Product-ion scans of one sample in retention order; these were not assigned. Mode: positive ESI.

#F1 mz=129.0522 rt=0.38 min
51.037(4%),55.935(17%),56.965(100%),59.931(6%),72.938(10%),84.960(11%)
87.907(5%),87.993(4%),90.948(10%),100.991(7%),101.025(13%),106.004(9%)
113.964(8%),129.053(5%)

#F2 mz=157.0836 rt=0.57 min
53.939(9%),56.083(6%),74.938(13%),115.964(33%),133.975(9%),150.129(8%)
157.084(100%)

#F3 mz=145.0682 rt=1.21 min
84.960(2%),93.070(2%),95.086(19%),97.008(6%),104.009(3%),121.966(2%)
122.019(79%),145.068(100%)

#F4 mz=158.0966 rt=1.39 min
57.955(1%),77.899(1%),78.997(2%),80.001(1%),97.008(10%),106.992(11%)
125.003(30%),129.100(1%),134.973(1%),158.097(100%)

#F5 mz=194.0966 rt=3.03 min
58.066(13%),107.049(2%),135.044(46%),150.092(4%),151.099(9%),194.097(100%)

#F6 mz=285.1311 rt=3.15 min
72.016(2%),170.211(2%),208.102(2%),249.974(2%),285.131(100%)

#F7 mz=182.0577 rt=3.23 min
103.011(5%),120.089(7%),131.081(25%),136.029(12%),149.037(39%),150.046(9%)
164.061(76%),165.069(100%),182.057(67%)

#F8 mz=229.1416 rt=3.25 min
110.980(1%),151.176(1%),211.097(1%),229.142(100%)

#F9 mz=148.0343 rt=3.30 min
99.913(2%),106.065(3%),111.100(2%),115.054(2%),120.023(2%),120.080(6%)
120.089(2%),128.143(2%),130.028(5%),130.065(2%),133.053(5%),141.853(2%)
148.034(100%)

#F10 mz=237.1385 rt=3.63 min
145.065(3%),153.037(1%),159.080(3%),161.096(2%),163.021(6%),164.029(1%)
175.112(3%),177.037(37%),178.044(5%),186.104(3%),187.112(15%),190.045(2%)
191.053(28%),195.047(5%),204.061(4%),219.084(11%),220.092(13%),237.138(100%)

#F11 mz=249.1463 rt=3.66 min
129.052(5%),155.123(1%),173.096(1%),187.112(1%),199.112(4%),203.053(2%)
212.832(1%),231.082(2%),249.146(100%)

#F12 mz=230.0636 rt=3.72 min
188.071(7%),197.084(2%),212.107(4%),230.064(100%)

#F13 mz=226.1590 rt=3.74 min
166.040(1%),208.075(2%),211.099(1%),211.136(1%),226.159(100%)

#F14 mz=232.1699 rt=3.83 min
214.123(2%),232.170(100%)

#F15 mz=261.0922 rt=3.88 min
95.085(3%),101.042(3%),104.093(2%),164.070(3%),211.112(4%),215.053(3%)
215.144(5%),228.059(4%),243.141(18%),244.054(4%),244.092(12%),261.092(100%)

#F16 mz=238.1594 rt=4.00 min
164.025(2%),177.037(1%),178.041(2%),220.075(1%),220.112(4%),221.095(2%)
223.136(1%),238.159(100%)

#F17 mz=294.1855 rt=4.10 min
59.949(1%),85.008(1%),276.103(2%),276.139(1%),294.185(100%)

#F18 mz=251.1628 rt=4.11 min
69.070(7%),153.037(4%),159.080(7%),163.021(8%),165.037(11%),173.096(8%)
177.037(49%),178.045(10%),179.053(5%),191.053(100%),192.060(5%),200.120(5%)
201.128(18%),205.068(25%),218.076(8%),233.099(16%),234.109(6%),251.160(87%)

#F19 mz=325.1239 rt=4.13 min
74.946(2%),141.838(3%),292.975(4%),325.123(100%)

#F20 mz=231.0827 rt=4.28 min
59.050(2%),155.085(1%),169.101(3%),173.042(13%),179.085(1%),180.093(4%)
181.101(7%),185.042(2%),189.037(1%),190.122(2%),198.050(12%),199.058(6%)
213.073(7%),214.081(47%),231.084(100%)

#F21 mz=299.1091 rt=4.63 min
107.049(3%),168.994(2%),203.178(3%),237.035(2%),237.127(4%),238.044(3%)
239.052(3%),248.119(7%),249.128(6%),252.060(4%),253.069(4%),253.161(4%)
258.099(5%),266.076(11%),281.097(11%),281.155(7%),282.107(10%),299.108(100%)

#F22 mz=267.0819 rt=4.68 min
107.049(8%),121.065(19%),149.096(17%),163.111(8%),165.037(13%),175.111(19%)
179.052(11%),193.068(17%),197.063(14%),207.083(14%),211.085(8%),217.159(17%)
221.096(12%),224.083(9%),225.092(20%),239.106(9%),249.110(19%),267.080(100%)

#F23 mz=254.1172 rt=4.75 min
67.022(1%),85.951(1%),205.217(1%),212.070(3%),212.106(1%),226.087(2%)
236.107(3%),254.118(100%)

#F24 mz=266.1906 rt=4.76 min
68.090(1%),129.989(1%),221.853(1%),225.109(1%),225.128(4%),233.084(1%)
248.108(6%),266.190(100%)

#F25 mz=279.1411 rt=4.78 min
107.049(4%),121.065(6%),135.081(3%),177.037(6%),179.053(3%),187.111(3%)
191.052(11%),201.047(10%),205.069(16%),219.057(82%),219.083(12%),229.159(5%)
233.098(4%),234.136(3%),238.134(3%),261.129(4%),264.115(10%),279.142(100%)

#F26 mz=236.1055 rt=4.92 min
53.049(1%),158.060(12%),161.042(2%),162.045(7%),175.058(4%),176.061(10%)
190.076(2%),194.097(2%),204.844(1%),218.094(2%),218.111(1%),219.116(2%)
231.092(2%),236.108(100%)

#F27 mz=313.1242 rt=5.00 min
72.978(3%),107.049(3%),108.125(3%),253.066(4%),262.136(5%),272.115(5%)
295.114(6%),296.122(8%),313.124(100%)

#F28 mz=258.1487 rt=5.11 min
58.066(1%),129.123(1%),140.175(1%),174.055(1%),198.256(1%),202.086(1%)
202.121(1%),226.077(1%),240.092(3%),241.100(3%),251.223(1%),258.149(100%)

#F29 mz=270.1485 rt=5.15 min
52.999(1%),159.117(4%),167.011(1%),185.132(4%),188.071(1%),229.162(5%)
252.085(2%),252.140(2%),255.124(1%),270.148(100%)

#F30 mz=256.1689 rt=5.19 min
109.101(2%),128.839(1%),197.133(2%),214.095(2%),256.169(100%)

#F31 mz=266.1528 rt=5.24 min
105.070(5%),122.029(1%),149.915(2%),162.091(4%),174.091(2%),195.969(1%)
217.042(1%),223.067(1%),251.105(2%),266.155(100%)

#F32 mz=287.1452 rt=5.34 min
77.006(3%),81.070(3%),95.086(3%),130.059(3%),155.086(6%),181.100(4%)
195.117(5%),211.149(3%),212.176(2%),237.165(5%),241.159(3%),246.183(5%)
268.865(2%),270.052(3%),287.144(100%)

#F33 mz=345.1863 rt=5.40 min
71.094(4%),81.070(5%),95.085(6%),107.049(6%),109.102(4%),121.065(11%)
133.066(4%),135.080(7%),152.942(5%),159.081(8%),161.096(4%),185.096(6%)
187.112(4%),199.076(5%),199.111(5%),239.143(7%),295.205(11%),345.189(100%)

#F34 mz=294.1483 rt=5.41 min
112.950(2%),252.138(2%),253.160(12%),276.139(6%),294.149(100%)

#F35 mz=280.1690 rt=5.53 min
78.082(2%),119.086(6%),120.089(4%),129.054(3%),195.180(3%),231.882(3%)
239.104(3%),263.085(4%),265.056(3%),265.117(4%),280.170(100%)

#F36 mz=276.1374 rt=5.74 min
59.053(2%),74.095(2%),89.106(2%),115.858(2%),119.075(2%),202.076(3%)
216.092(3%),271.123(3%),276.139(100%)

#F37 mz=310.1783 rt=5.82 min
214.229(3%),269.193(4%),275.019(4%),310.180(100%)

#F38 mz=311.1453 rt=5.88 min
62.069(4%),111.084(4%),147.081(5%),241.761(4%),248.203(4%),270.183(9%)
294.142(5%),311.144(100%)

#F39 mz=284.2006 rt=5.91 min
57.901(1%),176.075(2%),201.066(2%),242.125(4%),284.201(100%)

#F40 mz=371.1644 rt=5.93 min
69.065(5%),78.947(6%),79.939(5%),88.093(6%),89.060(9%),185.051(6%)
263.109(7%),346.162(7%),371.162(100%)

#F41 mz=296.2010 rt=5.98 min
57.046(3%),121.065(4%),122.068(4%),186.210(3%),244.295(3%),292.306(3%)
296.201(100%)

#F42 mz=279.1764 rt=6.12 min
57.070(51%),80.948(68%),81.070(39%),105.070(35%),133.101(36%),145.064(76%)
149.024(55%),149.042(55%),159.081(36%),163.057(100%),177.073(89%),184.784(27%)
191.089(83%),205.105(42%),219.120(46%),229.195(78%)

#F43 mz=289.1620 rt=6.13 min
81.070(5%),85.107(3%),90.977(88%),109.102(3%),161.042(4%),175.058(12%)
189.073(5%),201.074(8%),215.089(14%),220.935(16%),229.105(17%),239.179(8%)
271.150(6%),289.163(100%)

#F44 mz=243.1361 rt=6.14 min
95.086(4%),100.869(3%),183.118(3%),188.037(3%),225.128(8%),228.093(6%)
243.137(100%)

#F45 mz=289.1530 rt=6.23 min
65.064(4%),90.977(100%),127.888(4%),138.102(5%),166.097(4%),175.057(8%)
187.057(5%),215.088(10%),220.934(25%),229.104(6%),239.180(6%)

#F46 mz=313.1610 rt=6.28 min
69.062(4%),225.072(5%),239.089(5%),263.181(6%),271.078(6%),271.115(5%)
272.199(7%),295.149(6%),296.160(12%),313.161(100%)

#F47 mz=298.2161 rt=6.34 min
216.139(2%),298.216(100%)

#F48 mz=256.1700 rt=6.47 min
59.994(2%),124.156(3%),160.095(2%),232.928(3%),237.834(3%),238.130(12%)
244.944(3%),256.169(100%)

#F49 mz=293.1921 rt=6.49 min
90.977(30%),95.086(35%),107.086(46%),113.018(31%),159.081(89%),163.058(66%)
177.074(62%),205.104(40%),243.211(100%),244.917(36%),251.105(35%),275.143(62%)

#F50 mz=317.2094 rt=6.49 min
58.058(30%),197.134(41%),213.843(38%),247.872(39%),267.212(100%)

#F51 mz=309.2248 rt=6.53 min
69.070(5%),69.963(4%),75.927(4%),81.070(6%),95.086(9%),96.047(5%)
109.101(10%),123.117(12%),135.117(5%),155.033(5%),203.180(4%),239.107(7%)
267.137(6%),268.326(5%),285.279(5%),309.226(100%)

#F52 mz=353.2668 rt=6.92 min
80.948(8%),90.977(12%),178.169(6%),353.266(100%)

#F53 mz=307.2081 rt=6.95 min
57.070(9%),90.977(7%),163.058(20%),177.073(8%),179.089(7%),205.105(8%)
216.111(6%),257.226(9%),307.208(100%)

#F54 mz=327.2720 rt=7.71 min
57.070(13%),69.070(20%),71.086(13%),81.070(8%),83.086(19%),89.060(8%)
95.086(19%),97.101(22%),109.101(12%),111.117(12%),125.132(11%),327.272(100%)

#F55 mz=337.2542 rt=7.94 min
58.086(5%),64.978(100%),79.939(4%),179.055(5%),200.952(12%),337.256(54%)

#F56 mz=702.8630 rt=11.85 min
90.977(52%),158.964(60%),226.952(100%),294.939(4%),362.926(13%)

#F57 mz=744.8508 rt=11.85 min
64.978(54%),90.977(4%),158.964(5%),200.952(100%),226.952(5%),314.390(2%)
336.928(27%),343.405(2%),349.121(2%),404.914(6%),532.330(2%),558.131(2%)
619.313(2%),674.139(2%)

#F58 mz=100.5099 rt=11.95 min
57.935(14%),58.943(6%),59.061(6%),59.931(100%),72.937(12%),75.946(5%)
89.002(23%),90.948(9%),93.956(6%),98.007(13%)

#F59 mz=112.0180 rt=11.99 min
70.942(100%),88.004(4%),88.952(75%),89.002(61%),98.007(30%),106.963(21%)

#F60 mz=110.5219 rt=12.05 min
72.937(4%),77.999(21%),87.004(100%),88.004(14%),90.948(5%),96.009(6%)
97.010(6%),108.958(3%)

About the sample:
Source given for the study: environmental samples
Mass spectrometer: Q Exactive
Study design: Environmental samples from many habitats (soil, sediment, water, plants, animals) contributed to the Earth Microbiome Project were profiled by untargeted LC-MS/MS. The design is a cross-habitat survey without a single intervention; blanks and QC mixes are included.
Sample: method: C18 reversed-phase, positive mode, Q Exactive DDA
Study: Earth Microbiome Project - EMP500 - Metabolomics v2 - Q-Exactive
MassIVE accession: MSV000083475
